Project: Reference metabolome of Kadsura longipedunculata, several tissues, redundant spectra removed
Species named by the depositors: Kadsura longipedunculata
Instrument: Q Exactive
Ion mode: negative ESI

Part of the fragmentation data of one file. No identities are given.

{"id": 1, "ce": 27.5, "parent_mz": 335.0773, "mass_to_charge": [83.049,93.033,111.044,133.029,134.037,135.044,136.047,137.023,155.034,161.024,173.045,179.034,180.037,335.077], "relInt": [51,340,174,229,78,1000,33,121,112,503,38,889,43,247]}

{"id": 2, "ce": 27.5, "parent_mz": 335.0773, "mass_to_charge": [93.033,111.044,133.028,134.037,135.044,136.048,137.023,155.034,161.024,173.045,179.034,180.038,335.077], "relInt": [103,36,50,26,879,40,57,22,246,24,1000,52,287]}

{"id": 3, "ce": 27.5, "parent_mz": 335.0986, "mass_to_charge": [59.013,71.013,73.029,78.958,85.028,89.023,93.033,111.044,137.024,154.998,155.034,173.045,179.033,335.099], "relInt": [274,208,117,102,147,234,1000,512,749,177,506,447,119,148]}

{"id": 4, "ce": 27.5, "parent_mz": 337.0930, "mass_to_charge": [59.012,60.992,67.018,71.013,85.028,87.007,93.033,111.044,119.049,127.039,163.039,173.045,191.055,192.059], "relInt": [23,21,63,24,140,81,332,47,140,30,80,70,1000,35]}

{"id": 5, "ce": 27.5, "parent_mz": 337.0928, "mass_to_charge": [59.013,85.028,87.007,93.033,119.049,127.039,163.040,173.045,191.055,192.059], "relInt": [22,132,37,82,26,28,20,23,1000,32]}

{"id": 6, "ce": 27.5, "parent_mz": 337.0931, "mass_to_charge": [59.013,85.028,93.033,111.044,119.049,120.053,155.034,163.039,164.043,173.045,191.055,257.082,337.093], "relInt": [20,35,61,26,561,23,24,1000,48,97,472,31,45]}

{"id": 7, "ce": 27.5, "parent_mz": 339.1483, "mass_to_charge": [79.956,96.959,258.085,259.094,259.191,339.148], "relInt": [35,1000,42,34,122,489]}

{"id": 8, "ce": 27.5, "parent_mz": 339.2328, "mass_to_charge": [163.112,164.115,339.233], "relInt": [1000,56,321]}

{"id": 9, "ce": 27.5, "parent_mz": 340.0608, "mass_to_charge": [64.969,73.039,74.023,87.055,116.049,131.045,134.036,135.970,165.040,193.050,203.082,216.113,260.104,340.061], "relInt": [79,286,249,130,104,434,323,171,103,344,151,104,1000,772]}

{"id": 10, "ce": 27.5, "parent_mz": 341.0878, "mass_to_charge": [59.013,71.013,75.007,89.023,101.023,129.018,134.036,135.044,147.029,161.045,165.040,179.055,179.107,193.050], "relInt": [196,168,529,156,73,77,759,69,62,75,1000,641,56,562]}

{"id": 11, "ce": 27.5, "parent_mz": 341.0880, "mass_to_charge": [59.013,71.013,89.023,101.023,113.023,117.034,119.034,134.036,147.029,149.060,178.027,179.056,193.050,194.054], "relInt": [217,227,238,111,75,99,66,940,72,86,47,100,1000,43]}

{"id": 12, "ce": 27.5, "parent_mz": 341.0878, "mass_to_charge": [59.013,71.012,89.023,99.008,117.034,129.018,134.036,135.040,147.029,149.060,165.039,178.026,193.050,194.053], "relInt": [26,36,30,29,102,28,927,34,77,90,26,45,1000,38]}

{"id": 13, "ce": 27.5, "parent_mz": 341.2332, "mass_to_charge": [59.013,71.013,89.023,97.065,101.023,113.023,119.034,171.102,179.056,193.123,225.149,243.160,253.164,341.233], "relInt": [426,333,413,142,168,129,128,57,165,190,238,100,63,1000]}

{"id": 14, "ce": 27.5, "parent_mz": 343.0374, "mass_to_charge": [59.013,157.035,159.014,201.025,202.027,313.035,328.060], "relInt": [973,58,46,1000,89,60,24]}

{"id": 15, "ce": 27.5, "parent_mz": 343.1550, "mass_to_charge": [109.028,121.029,122.037,123.044,135.044,161.060,163.039,190.063,191.071,299.129,313.109,328.132,329.135,343.155], "relInt": [62,225,117,75,38,68,46,35,76,33,48,381,40,1000]}

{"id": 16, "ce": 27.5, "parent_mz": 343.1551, "mass_to_charge": [109.028,121.028,122.036,123.044,135.044,161.060,191.071,270.017,299.128,313.035,313.108,328.131,329.135,343.155], "relInt": [53,238,115,81,39,74,96,37,38,163,48,413,46,1000]}

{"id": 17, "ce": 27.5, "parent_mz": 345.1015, "mass_to_charge": [96.959,345.101], "relInt": [1000,25]}

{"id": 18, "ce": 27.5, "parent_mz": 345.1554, "mass_to_charge": [58.005,59.013,71.013,72.992,85.028,89.023,93.033,96.959,101.023,113.023,119.034,121.101,191.055,345.155], "relInt": [84,1000,838,81,194,726,79,841,455,252,304,241,440,375]}

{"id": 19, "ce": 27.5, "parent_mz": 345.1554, "mass_to_charge": [59.013,71.013,73.028,83.013,85.028,89.023,99.008,101.023,113.023,119.034,121.101,161.045,183.102,345.156], "relInt": [915,1000,195,87,313,518,87,626,387,236,235,212,231,642]}

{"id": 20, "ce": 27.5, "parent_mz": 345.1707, "mass_to_charge": [109.028,122.036,125.023,137.023,138.032,149.060,152.047,165.055,170.021,179.071,315.124,330.147,331.150,345.171], "relInt": [176,46,133,848,240,89,41,37,39,47,58,566,52,1000]}

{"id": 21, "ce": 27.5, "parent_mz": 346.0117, "mass_to_charge": [59.013,61.987,203.022,204.000], "relInt": [113,1000,29,246]}

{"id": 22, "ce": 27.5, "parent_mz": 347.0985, "mass_to_charge": [71.013,73.028,83.049,85.028,93.033,99.008,99.044,111.044,137.024,142.998,143.034,155.034,173.045,174.048], "relInt": [29,170,57,33,407,61,57,180,135,37,36,91,1000,36]}

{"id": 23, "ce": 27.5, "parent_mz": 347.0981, "mass_to_charge": [59.013,71.013,73.028,93.034,99.008,111.044,137.023,142.997,168.974,173.045], "relInt": [181,168,342,698,185,244,376,423,149,1000]}

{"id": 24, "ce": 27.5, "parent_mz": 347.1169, "mass_to_charge": [79.956,95.049,96.959,98.036,109.065,113.060,137.096,139.075,153.091,155.107,205.159,223.169,267.160,347.117], "relInt": [19,33,530,16,19,19,19,33,22,170,79,17,112,1000]}

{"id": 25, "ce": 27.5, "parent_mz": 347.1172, "mass_to_charge": [79.956,96.959,347.117], "relInt": [22,1000,601]}

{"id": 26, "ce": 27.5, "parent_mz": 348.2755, "mass_to_charge": [59.013,96.959,224.265,256.159], "relInt": [1000,27,23,25]}

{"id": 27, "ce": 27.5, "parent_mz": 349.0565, "mass_to_charge": [93.034,95.013,96.959,97.028,120.995,121.028,123.008,137.023,139.003,151.003,165.018,197.045,317.030,349.056], "relInt": [39,38,112,112,96,118,129,406,59,137,1000,533,55,148]}

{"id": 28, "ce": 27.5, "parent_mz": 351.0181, "mass_to_charge": [63.023,65.002,83.013,93.033,107.013,119.049,133.029,151.003,169.013,177.019,271.061,272.065,351.018], "relInt": [34,58,46,88,132,333,25,414,30,74,1000,83,125]}

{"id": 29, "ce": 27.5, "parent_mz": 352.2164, "mass_to_charge": [59.013,79.956,85.028,93.033,95.951,96.959,152.001,173.045,191.055,308.191,352.216], "relInt": [34,97,31,39,70,950,37,46,515,35,1000]}

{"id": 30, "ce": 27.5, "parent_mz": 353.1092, "mass_to_charge": [59.013,71.013,73.028,83.049,85.028,89.023,93.033,111.044,135.044,137.024,173.045,179.034,191.056,192.059], "relInt": [118,106,128,45,125,98,341,130,287,96,484,184,1000,46]}

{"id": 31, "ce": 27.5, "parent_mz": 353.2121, "mass_to_charge": [96.959,163.112,164.115,177.091,178.095,191.055,353.212], "relInt": [23,862,54,700,51,39,1000]}

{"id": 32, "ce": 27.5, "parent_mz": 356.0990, "mass_to_charge": [59.012,106.065,107.069,108.081,150.055,151.059,164.071,192.066,194.045,236.056,296.077,356.099], "relInt": [20,1000,30,67,564,26,99,77,274,38,42,73]}

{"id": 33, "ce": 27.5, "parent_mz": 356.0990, "mass_to_charge": [106.065,107.069,113.024,118.065,150.055,151.059,164.071,192.066,194.045,356.098], "relInt": [1000,32,21,31,856,33,128,112,123,43]}

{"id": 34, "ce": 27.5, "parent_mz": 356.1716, "mass_to_charge": [55.060,59.012,61.987,96.959,115.997,119.930,121.029,297.005,299.056,314.078,327.052,342.074], "relInt": [58,126,1000,184,55,57,147,90,100,84,217,302]}

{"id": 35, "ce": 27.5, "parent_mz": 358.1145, "mass_to_charge": [59.012,108.081,109.084,151.039,152.071,166.087,180.078,194.082,196.061,197.118,223.097,238.072,298.093,358.110], "relInt": [53,1000,46,45,949,180,43,113,648,65,83,113,73,84]}

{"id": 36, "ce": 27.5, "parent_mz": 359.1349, "mass_to_charge": [59.013,71.013,85.028,89.023,96.959,101.023,113.023,139.075,153.091,154.095,197.081,198.084,239.091,329.103], "relInt": [117,77,32,44,68,29,50,39,1000,55,597,38,47,33]}

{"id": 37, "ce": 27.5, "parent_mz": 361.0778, "mass_to_charge": [75.007,87.008,93.033,96.959,123.044,123.081,133.029,151.039,165.040,171.117,179.034,191.056,237.149,281.140], "relInt": [239,211,234,1000,260,163,187,375,781,240,121,179,231,348]}

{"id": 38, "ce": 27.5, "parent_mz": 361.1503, "mass_to_charge": [59.013,71.013,73.028,85.028,96.959,113.023,135.081,137.096,155.107,156.110,181.086,199.097,200.101,241.108], "relInt": [47,35,29,24,30,30,20,180,1000,43,25,857,56,54]}

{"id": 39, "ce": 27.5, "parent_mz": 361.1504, "mass_to_charge": [59.012,71.013,73.028,135.080,137.096,155.107,156.110,199.097,200.101,241.107], "relInt": [40,32,27,22,159,1000,55,767,45,51]}

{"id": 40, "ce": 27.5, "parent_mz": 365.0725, "mass_to_charge": [59.013,62.957,71.013,85.028,89.951,96.959,101.023,160.039,191.055,312.027,347.098], "relInt": [123,113,247,209,124,128,109,624,1000,112,178]}

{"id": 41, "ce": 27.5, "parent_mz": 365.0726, "mass_to_charge": [60.671,63.195,76.332,112.987,115.705,191.056,290.479], "relInt": [531,482,527,539,447,1000,536]}

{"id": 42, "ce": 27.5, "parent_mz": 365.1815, "mass_to_charge": [59.013,71.013,72.992,85.028,89.023,101.023,113.023,119.034,127.003,131.034,143.034,161.045,179.055,185.118], "relInt": [1000,697,58,899,932,370,272,398,97,43,72,56,164,483]}

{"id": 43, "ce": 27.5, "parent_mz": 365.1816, "mass_to_charge": [58.005,59.013,71.013,72.992,85.028,89.023,101.023,113.023,119.034,143.034,161.045,179.055,185.118,365.182], "relInt": [49,977,628,60,1000,884,336,261,378,61,64,227,506,79]}

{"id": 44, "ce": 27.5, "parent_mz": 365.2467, "mass_to_charge": [59.012,112.973,259.877,268.870], "relInt": [1000,378,451,426]}

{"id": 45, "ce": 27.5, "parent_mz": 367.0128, "mass_to_charge": [57.033,65.002,83.013,125.023,151.003,152.011,177.055,178.998,201.055,243.066,259.061,287.056,288.060,367.012], "relInt": [58,46,48,700,96,68,94,45,69,101,551,1000,73,80]}

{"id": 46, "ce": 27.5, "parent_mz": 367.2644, "mass_to_charge": [59.012,71.015,133.065,149.096,150.100,205.159,206.163,295.170,328.168,367.264], "relInt": [17,17,85,789,36,464,38,33,34,1000]}

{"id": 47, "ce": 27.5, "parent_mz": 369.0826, "mass_to_charge": [67.018,85.028,87.007,93.033,111.044,123.044,133.028,151.039,173.045,177.018,191.055,192.058,195.029,369.081], "relInt": [46,95,107,357,46,289,95,64,224,68,1000,52,100,157]}

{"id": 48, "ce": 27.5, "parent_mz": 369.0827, "mass_to_charge": [67.018,85.028,87.008,93.033,111.044,123.044,133.029,151.039,173.045,177.019,191.055,192.058,195.029,369.082], "relInt": [48,105,100,344,51,322,112,64,256,74,1000,39,112,205]}

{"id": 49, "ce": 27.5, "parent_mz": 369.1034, "mass_to_charge": [71.013,73.028,85.028,87.008,93.034,101.023,109.028,111.044,127.038,151.039,173.044,191.055,261.061,369.103], "relInt": [166,152,217,651,163,117,135,162,84,94,125,1000,111,226]}

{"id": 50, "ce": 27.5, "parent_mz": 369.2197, "mass_to_charge": [78.958,96.968,369.219], "relInt": [1000,335,112]}

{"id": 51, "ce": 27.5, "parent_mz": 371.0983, "mass_to_charge": [85.028,87.008,93.033,111.044,127.039,135.044,161.024,173.045,191.055,192.059,353.088,371.098], "relInt": [99,38,120,26,26,257,32,53,1000,36,21,73]}

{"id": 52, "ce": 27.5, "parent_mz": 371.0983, "mass_to_charge": [85.028,87.008,93.033,127.039,135.044,161.024,173.045,191.055,192.059,353.088,371.098], "relInt": [77,28,76,20,72,27,43,1000,41,30,102]}

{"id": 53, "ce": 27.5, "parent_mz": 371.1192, "mass_to_charge": [59.012,71.012,72.992,75.007,85.028,87.008,89.023,96.959,101.023,103.003,115.002,191.019,191.055,371.117], "relInt": [483,511,491,324,272,474,225,186,213,314,175,243,1000,181]}

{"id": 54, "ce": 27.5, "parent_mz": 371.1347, "mass_to_charge": [81.033,122.036,123.081,125.023,125.060,151.003,165.091,166.094,209.081,210.085], "relInt": [93,37,44,97,73,25,414,21,1000,67]}

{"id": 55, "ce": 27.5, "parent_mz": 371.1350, "mass_to_charge": [59.013,71.013,72.992,85.028,89.023,93.034,101.023,113.023,119.034,135.044,179.056,191.056,191.071,371.135], "relInt": [1000,569,69,356,661,63,287,213,300,47,55,119,96,449]}

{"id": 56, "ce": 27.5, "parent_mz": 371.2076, "mass_to_charge": [59.013,71.013,73.028,83.013,85.028,89.023,99.008,101.023,113.023,119.034,159.029,161.045,209.154,371.207], "relInt": [563,1000,289,146,412,305,137,801,448,122,88,482,121,323]}

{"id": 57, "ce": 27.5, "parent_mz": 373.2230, "mass_to_charge": [55.018,59.013,71.013,73.028,83.013,85.028,89.023,99.008,101.023,113.023,119.034,159.029,161.045,211.170], "relInt": [63,379,1000,304,139,453,183,164,791,476,67,88,416,72]}

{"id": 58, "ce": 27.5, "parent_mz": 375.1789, "mass_to_charge": [59.012,71.013,177.091,192.115,205.122,220.146,221.154,222.158,236.105,237.109,293.176,294.179,318.097,375.179], "relInt": [67,117,50,73,33,388,990,88,1000,81,373,53,30,61]}

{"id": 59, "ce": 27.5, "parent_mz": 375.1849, "mass_to_charge": [155.825,159.084,277.075,291.091,292.093,359.153,360.155,375.185], "relInt": [21,114,24,938,140,1000,174,62]}

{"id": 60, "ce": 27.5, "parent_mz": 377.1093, "mass_to_charge": [59.013,71.013,73.028,89.023,101.023,113.023,119.034,119.049,135.044,147.044,153.092,171.102,197.081,215.092], "relInt": [886,573,875,660,304,299,332,1000,385,185,312,363,344,949]}

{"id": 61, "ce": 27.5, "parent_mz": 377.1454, "mass_to_charge": [59.013,71.013,73.028,79.054,89.023,97.065,135.081,141.055,153.091,171.102,197.081,215.092,216.095,377.145], "relInt": [173,86,1000,48,64,88,56,180,308,272,93,911,54,60]}

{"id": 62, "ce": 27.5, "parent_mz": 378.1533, "mass_to_charge": [61.987,71.012,101.980,155.991,192.115,205.123,220.146,221.154,236.105,237.108,275.165,293.176,360.141,378.153], "relInt": [1000,55,60,39,45,40,391,600,489,42,57,114,75,490]}

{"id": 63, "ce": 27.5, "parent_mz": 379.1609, "mass_to_charge": [73.028,97.065,125.060,143.070,155.107,156.110,199.097,217.108,218.111,259.118,379.160], "relInt": [84,22,37,371,378,23,55,1000,67,35,57]}

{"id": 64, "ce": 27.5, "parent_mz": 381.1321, "mass_to_charge": [59.012,71.012,78.958,89.023,93.033,96.959,99.008,127.003,191.055,219.018,235.883,301.035,376.671,381.131], "relInt": [388,227,131,108,127,501,132,1000,183,123,107,171,110,217]}

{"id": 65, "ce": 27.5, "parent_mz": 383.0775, "mass_to_charge": [59.013,71.012,113.023,121.029,181.065,191.034,225.056,251.071,295.062,311.092,313.073,339.088,341.108,383.078], "relInt": [130,42,39,1000,56,95,70,44,124,128,178,156,52,230]}

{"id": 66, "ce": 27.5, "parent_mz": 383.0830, "mass_to_charge": [59.012,85.028,87.007,89.023,93.033,101.023,191.055,192.059], "relInt": [32,100,23,20,32,28,1000,50]}

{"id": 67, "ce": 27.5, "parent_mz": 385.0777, "mass_to_charge": [85.028,87.007,93.033,111.044,121.028,137.023,139.039,149.024,167.034,173.045,191.055,192.059,193.013,385.078], "relInt": [87,69,257,42,87,98,132,249,102,169,1000,49,243,146]}

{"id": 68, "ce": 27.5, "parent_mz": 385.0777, "mass_to_charge": [85.028,87.008,93.033,111.044,121.028,137.024,139.039,149.024,165.018,167.034,173.045,191.055,193.014,385.077], "relInt": [103,84,301,56,116,136,173,260,60,90,165,1000,231,100]}

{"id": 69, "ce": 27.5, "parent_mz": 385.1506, "mass_to_charge": [59.013,71.013,85.028,89.023,101.023,113.023,119.034,135.117,161.096,179.107,180.110,203.107,223.097,224.101], "relInt": [228,200,62,147,95,106,46,148,191,1000,61,66,469,38]}

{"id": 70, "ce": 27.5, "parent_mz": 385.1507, "mass_to_charge": [59.013,71.013,89.023,101.023,113.023,119.034,133.101,135.117,161.096,179.107,180.110,203.108,223.097,224.100], "relInt": [397,249,223,86,133,63,54,158,364,1000,58,126,589,53]}

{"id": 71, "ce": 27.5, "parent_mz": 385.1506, "mass_to_charge": [59.012,71.013,85.028,89.023,101.023,113.023,119.034,135.117,161.096,179.107,180.110,191.056,203.107,223.097], "relInt": [317,159,50,150,100,173,45,187,251,1000,60,48,104,422]}

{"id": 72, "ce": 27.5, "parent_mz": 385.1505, "mass_to_charge": [59.013,71.013,85.028,89.023,101.023,113.023,119.034,135.117,161.096,179.107,180.110,203.107,205.123,223.097], "relInt": [388,342,93,262,158,170,82,168,277,1000,54,90,59,620]}

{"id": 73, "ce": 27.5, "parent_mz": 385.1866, "mass_to_charge": [59.013,71.013,85.028,87.007,89.023,101.023,113.023,119.034,161.044,179.107,187.112,205.123,223.097,233.118], "relInt": [1000,746,197,121,607,542,279,322,116,254,258,291,143,121]}

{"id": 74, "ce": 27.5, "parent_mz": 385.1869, "mass_to_charge": [59.013,71.013,73.028,85.028,87.008,89.023,101.023,113.023,119.034,161.045,179.055,187.112,205.123,233.118], "relInt": [1000,753,103,186,113,722,492,336,358,108,90,326,277,174]}

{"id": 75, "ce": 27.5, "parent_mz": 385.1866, "mass_to_charge": [59.013,71.013,85.028,87.007,89.023,101.023,113.023,119.034,161.044,179.107,187.112,205.123,223.097,233.118], "relInt": [1000,746,197,121,607,542,279,322,116,254,258,291,143,121]}

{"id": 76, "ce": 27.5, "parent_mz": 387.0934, "mass_to_charge": [59.013,67.018,71.013,85.028,87.007,93.033,108.021,109.029,123.044,151.039,173.045,191.055,207.066,387.090], "relInt": [88,50,62,145,98,342,75,48,130,194,136,1000,49,69]}

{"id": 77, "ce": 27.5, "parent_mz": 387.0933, "mass_to_charge": [59.013,71.013,72.992,85.028,87.008,89.023,93.033,101.023,108.021,113.023,119.034,151.039,173.045,191.055], "relInt": [337,341,86,271,94,276,358,186,82,113,98,148,106,1000]}

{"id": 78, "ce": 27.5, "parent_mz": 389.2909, "mass_to_charge": [59.012,99.974,226.136,252.725,260.261,333.139,333.329], "relInt": [1000,58,68,74,64,66,57]}

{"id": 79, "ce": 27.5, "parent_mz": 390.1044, "mass_to_charge": [59.012,61.987,71.013,93.033,96.959,179.037,191.055,304.196], "relInt": [120,1000,53,41,34,39,69,34]}

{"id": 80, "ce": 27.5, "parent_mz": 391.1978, "mass_to_charge": [59.013,71.013,89.023,101.023,113.023,119.034,161.046,179.056,331.177,391.197], "relInt": [1000,87,134,61,46,61,20,21,20,27]}

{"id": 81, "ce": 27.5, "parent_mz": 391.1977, "mass_to_charge": [59.013,71.013,89.023,101.023,119.034], "relInt": [1000,43,45,33,25]}

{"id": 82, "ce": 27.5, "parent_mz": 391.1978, "mass_to_charge": [59.013,71.013,85.028,101.023,113.024,161.045,171.102,229.050,391.195], "relInt": [1000,60,23,40,25,39,29,28,28]}

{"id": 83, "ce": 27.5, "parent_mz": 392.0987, "mass_to_charge": [85.028,87.007,93.033,127.039,135.044,145.029,147.044,173.024,173.045,174.055,191.055,200.035,218.045,392.099], "relInt": [152,51,110,38,96,44,70,104,57,41,1000,205,104,69]}

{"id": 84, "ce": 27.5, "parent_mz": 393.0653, "mass_to_charge": [59.013,65.002,83.013,93.033,96.959,102.055,107.013,119.049,120.996,125.023,151.003,177.018,271.061,272.064], "relInt": [212,78,82,53,65,125,152,434,268,43,499,44,1000,89]}

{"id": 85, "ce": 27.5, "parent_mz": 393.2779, "mass_to_charge": [50.590,69.770,98.204,107.996,120.489,153.314,157.399,167.881,169.473,181.304,193.615], "relInt": [164,1000,336,236,191,173,171,198,180,171,191]}

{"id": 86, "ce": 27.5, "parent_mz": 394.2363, "mass_to_charge": [78.958,96.968,394.236], "relInt": [1000,37,200]}

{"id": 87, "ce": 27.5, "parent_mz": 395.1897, "mass_to_charge": [79.956,96.959,395.190], "relInt": [24,1000,865]}

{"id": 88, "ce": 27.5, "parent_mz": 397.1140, "mass_to_charge": [93.033,111.044,121.028,147.044,149.023,155.034,164.047,165.050,173.045,179.071,191.055,223.061,224.064,397.112], "relInt": [44,26,71,37,518,34,502,27,56,33,162,1000,71,66]}

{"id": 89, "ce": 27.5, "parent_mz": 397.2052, "mass_to_charge": [59.012,96.959,397.205], "relInt": [32,1000,903]}

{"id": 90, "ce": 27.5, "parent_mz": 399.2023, "mass_to_charge": [59.013,71.013,73.028,83.013,85.028,87.044,89.023,95.013,99.007,101.023,101.060,113.023,119.034,399.201], "relInt": [478,531,131,115,212,82,225,66,62,449,213,239,124,1000]}

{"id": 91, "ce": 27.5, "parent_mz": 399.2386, "mass_to_charge": [59.013,71.013,73.028,83.013,85.028,87.044,95.013,99.008,101.023,101.060,113.023,255.196,297.207,399.239], "relInt": [166,612,228,188,271,373,122,118,528,1000,443,118,219,411]}
